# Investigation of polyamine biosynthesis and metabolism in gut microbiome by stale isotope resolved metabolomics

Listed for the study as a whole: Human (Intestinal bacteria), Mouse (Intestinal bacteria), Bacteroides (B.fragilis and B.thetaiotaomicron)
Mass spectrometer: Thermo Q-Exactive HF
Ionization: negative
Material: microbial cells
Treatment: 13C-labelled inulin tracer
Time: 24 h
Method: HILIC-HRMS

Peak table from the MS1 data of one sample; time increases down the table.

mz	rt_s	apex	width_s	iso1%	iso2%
112.9831	35	5.6e5	36	-	-
116.9570	35	1.4e6	1	1	-
146.9634	35	9.5e5	2	-	-
138.9390	35	4.8e5	5	-	-
61.9862	36	6.3e6	2	-	-
61.9943	36	1.8e6	2	-	-
60.9782	36	9.3e5	2	-	-
93.0322	36	6.6e5	2	7	-
60.9893	36	5.4e5	4	-	-
61.9862	37	7.9e6	1	1	1
100.9832	37	2.9e6	3	-	-
101.0584	37	2.3e6	5	-	-
68.9936	37	1.7e6	4	-	-
87.0428	37	7.4e5	5	-	-
121.0270	37	6.6e5	3	-	-
157.1209	37	4.6e5	22	-	-
65.0124	37	7.2e5	2	-	-
61.9862	38	6.3e6	2	-	-
115.0740	39	1.6e6	8	-	-
165.0383	39	1.3e6	24	-	-
65.0124	39	1.1e6	1	-	-
143.1052	39	6.4e5	6	-	-
146.9634	39	1.1e6	7	-	-
100.9832	39	2.8e6	2	-	-
121.0270	39	6.7e5	1	-	-
61.9862	40	6.2e6	2	-	-
61.9862	41	7.3e6	6	-	-
100.9832	41	3.1e6	2	-	-
101.0584	41	2.3e6	2	-	-
65.0124	41	1.7e6	3	-	-
68.9936	41	1.6e6	5	-	-
116.9571	41	1.1e6	10	-	-
143.1055	42	4.8e5	4	-	-
146.9634	43	8.5e5	1	-	-
101.0584	43	1.7e6	4	-	-
59.0118	43	8.0e5	10	-	-
100.9832	44	2.5e6	3	2	-
121.0270	45	6.7e5	2	-	-
143.1052	45	6.2e5	4	-	-
100.9832	46	2.1e6	2	-	-
61.9862	47	7.1e6	4	-	-
65.0124	47	2.1e6	3	-	-
59.0118	47	8.2e5	3	-	-
143.1052	47	6.5e5	5	-	-
93.0322	47	5.5e5	2	-	-
65.0124	49	2.6e6	1	-	-
100.9832	49	2.7e6	2	-	-
101.0584	49	2.1e6	5	-	-
87.0428	49	6.9e5	4	-	-
93.0322	49	6.1e5	3	-	-
115.0740	50	1.5e6	11	-	-
116.9261	50	1.1e6	15	-	-
59.0118	50	7.7e5	1	7	-
297.0444	50	2.5e6	90	-	-
146.9634	50	1.3e6	7	-	-
121.0270	50	7.9e5	6	-	-
91.0198	51	1.1e6	3	-	-
61.9863	51	6.3e6	3	-	-
59.0118	51	7.8e5	2	-	-
100.9832	52	2.2e6	2	-	-
87.0428	52	6.6e5	2	-	-
93.0322	52	5.9e5	4	-	-
61.9862	53	6.6e6	3	-	-
65.0124	53	2.5e6	2	-	-
59.0118	53	7.9e5	4	-	-
167.9944	54	1.4e6	2	-	-
146.9634	54	8.8e5	1	-	-
87.0428	54	5.4e5	1	-	-
65.0124	55	2.4e6	2	-	-
115.0740	55	1.4e6	2	-	-
93.0322	55	5.7e5	3	-	-
100.9832	55	2.6e6	3	-	-
146.9634	55	1.1e6	5	-	-
59.0118	55	7.4e5	3	-	-
61.9862	56	7.1e6	3	-	-
65.0124	56	3.3e6	2	-	-
101.0584	56	2.4e6	2	-	-
91.0197	56	2.2e6	5	-	-
68.9936	56	1.9e6	12	-	-
115.0740	56	1.7e6	2	-	-
59.0118	56	1.0e6	1	-	-
116.9571	56	7.2e5	2	-	-
62.9952	56	5.6e5	4	-	-
121.0270	57	7.0e5	8	-	-
61.9862	59	5.7e6	8	-	-
101.0584	59	1.6e6	2	-	-
59.0118	59	8.9e5	1	-	-
100.9832	59	1.7e6	2	-	-
115.0740	59	1.2e6	2	-	-
116.9261	59	6.9e5	3	-	-
65.0124	60	2.4e6	1	-	-
143.1052	60	5.3e5	6	-	-
68.9936	61	1.4e6	6	-	-
146.9634	61	9.0e5	8	-	-
116.9571	63	1.0e6	5	-	-
59.0118	64	7.3e5	5	-	-
116.9261	64	6.0e5	2	-	-
101.0584	64	2.5e6	8	-	-
100.9832	64	2.1e6	3	-	-
68.9936	64	1.9e6	6	-	-
115.0740	64	1.6e6	11	-	-
93.0322	64	6.8e5	8	-	-
62.9952	64	5.8e5	2	-	-
85.0020	64	4.8e5	2	-	-
65.0124	65	3.3e6	2	-	-
165.0383	65	1.2e6	7	-	-
59.0118	65	9.6e5	2	-	-
65.0124	66	2.7e6	3	4	-
116.9261	66	5.6e5	4	-	-
59.0118	67	8.9e5	6	-	-
100.9832	68	1.6e6	3	-	-
121.0270	68	6.8e5	9	-	-
62.9952	69	5.0e5	3	-	-
68.9935	70	1.2e6	1	-	-
116.9261	70	4.8e5	3	-	-
93.0322	71	4.9e5	3	-	-
165.0383	71	1.0e6	3	-	-
101.0584	72	1.8e6	2	-	-
100.9832	72	1.4e6	3	-	-
115.0740	72	1.4e6	2	-	-
146.9634	72	7.2e5	1	-	-
59.0118	72	7.2e5	2	-	-
146.9634	74	7.4e5	3	-	-
101.0584	74	1.5e6	2	-	-
59.0118	75	7.5e5	2	-	-
121.0272	75	5.0e5	2	-	-
101.0584	76	2.6e6	3	-	-
91.0197	76	3.0e6	1	3	4
61.9862	77	5.2e6	5	1	-
65.0124	77	3.3e6	2	-	-
68.9936	77	2.2e6	11	-	-
100.9832	77	2.0e6	3	-	-
165.0383	77	1.2e6	4	-	-
59.0118	77	1.0e6	6	-	-
87.0428	77	8.4e5	26	-	-
93.0322	77	8.1e5	6	-	-
121.0270	77	7.5e5	4	-	-
143.1052	77	6.2e5	5	-	-
116.9571	77	5.8e5	4	-	-
116.9261	77	5.7e5	4	-	-
194.0020	77	4.8e5	88	-	-
212.0725	78	4.4e5	91	-	-
61.9863	80	3.2e6	3	-	-
165.0383	81	1.5e6	13	-	-
171.1364	81	1.2e6	66	-	-
146.9634	81	8.3e5	4	-	-
143.1052	81	7.7e5	9	10	-
166.0517	81	4.5e5	64	-	-
65.0124	81	3.3e6	3	-	-
100.9832	81	1.3e6	4	-	-
59.0118	81	8.9e5	2	-	-
65.0124	83	3.1e6	1	-	-
61.9862	85	5.1e6	5	1	-
65.0124	85	3.5e6	3	-	-
91.0197	85	3.4e6	4	3	2
68.9935	85	2.3e6	9	-	-
100.9832	85	2.2e6	3	-	-
115.0740	85	1.9e6	12	-	-
61.9943	85	1.2e6	1	-	-
87.0428	85	9.6e5	4	-	-
59.0118	85	9.4e5	1	5	-
62.9952	85	8.1e5	2	-	-
121.0270	85	7.9e5	5	-	-
93.0322	85	7.7e5	6	-	-
146.9634	85	7.6e5	2	-	-
116.9571	85	5.7e5	6	-	-
143.1055	86	4.4e5	2	-	-
65.0124	87	3.0e6	3	-	-
59.0118	87	8.6e5	3	-	-
61.9944	87	4.7e5	1	-	-
146.9634	88	7.7e5	5	-	-
61.9943	90	5.7e5	4	-	-
65.0124	91	3.4e6	3	-	-
101.0584	91	2.3e6	7	-	-
167.9944	91	1.8e6	7	-	-
115.0740	91	1.5e6	7	-	-
59.0118	91	7.8e5	3	-	-
61.9945	91	7.7e5	1	-	-
93.0322	91	6.9e5	4	-	-
143.1054	93	4.5e5	2	-	-
165.0383	93	1.3e6	4	-	-
59.0118	96	7.4e5	2	-	-
93.0322	96	7.5e5	6	-	-
61.9862	96	4.9e6	3	1	-
65.0124	96	3.7e6	5	-	-
209.9969	96	2.9e6	81	-	-
101.0584	96	2.3e6	6	-	-
68.9936	96	2.0e6	4	-	-
115.0740	96	1.5e6	7	-	-
121.0271	96	6.9e5	33	-	-
59.0118	97	8.3e5	6	-	-
62.9952	97	6.1e5	10	-	-
143.1052	97	6.4e5	13	-	-
68.9936	98	1.5e6	3	-	-
115.0740	99	1.1e6	3	-	-
101.0584	101	1.5e6	3	-	-
418.3417	102	5.2e5	10	-	-
278.2226	103	2.0e6	14	39	-
167.9945	103	1.4e6	7	-	-
557.4528	104	2.0e6	14	-	-
